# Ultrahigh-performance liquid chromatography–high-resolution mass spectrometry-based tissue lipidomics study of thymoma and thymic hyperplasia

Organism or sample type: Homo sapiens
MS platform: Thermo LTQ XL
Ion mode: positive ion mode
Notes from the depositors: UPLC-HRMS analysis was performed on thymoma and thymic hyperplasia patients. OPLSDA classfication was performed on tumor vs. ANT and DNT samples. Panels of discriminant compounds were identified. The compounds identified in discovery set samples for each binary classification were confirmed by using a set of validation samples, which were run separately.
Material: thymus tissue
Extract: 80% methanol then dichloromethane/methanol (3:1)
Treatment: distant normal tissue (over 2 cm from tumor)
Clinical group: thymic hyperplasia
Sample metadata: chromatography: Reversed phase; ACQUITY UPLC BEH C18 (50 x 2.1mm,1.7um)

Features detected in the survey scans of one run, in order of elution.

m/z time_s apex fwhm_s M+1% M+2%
516.425 848 3.5e3 62 - -
429.435 849 6.9e3 6 - -
835.663 849 5.4e3 17 - -
136.061 849 4.4e3 19 - -
181.101 849 3.7e3 23 - -
813.660 850 4.3e3 12 - -
924.742 851 8.2e3 5 44 -
896.711 851 6.4e3 8 85 -
408.335 851 4.1e3 137 - -
113.071 851 3.5e3 18 - -
810.679 852 1.5e4 8 57 -
384.377 852 6.3e3 26 - -
428.339 852 4.9e3 8 - -
384.399 852 3.1e3 19 - -
197.128 852 2.8e3 16 - -
790.643 852 2.7e3 12 - -
891.884 853 2.3e4 8 57 20
845.876 853 8.5e3 7 55 -
413.381 853 5.6e3 36 - -
845.892 853 4.1e3 13 - -
428.392 853 3.9e3 7 - -
432.414 853 3.9e3 36 - -
1016.082 853 3.9e3 4 - -
782.605 853 2.9e3 47 - -
102.132 853 2.5e3 15 - -
675.675 854 1.4e4 30 46 -
200.145 854 7.7e3 17 - -
791.561 854 6.0e3 52 - -
800.616 854 5.2e3 6 58 -
383.399 854 4.4e3 23 - -
429.360 854 3.3e3 22 - -
787.614 854 3.2e3 11 - -
424.301 854 3.0e3 18 - -
1170.991 854 2.9e3 6 79 -
780.644 855 4.3e3 18 - -
654.567 855 4.2e3 26 - -
384.316 855 3.9e3 19 - -
680.581 856 2.4e4 8 38 -
708.612 856 1.5e4 8 52 -
158.118 856 3.2e3 38 - -
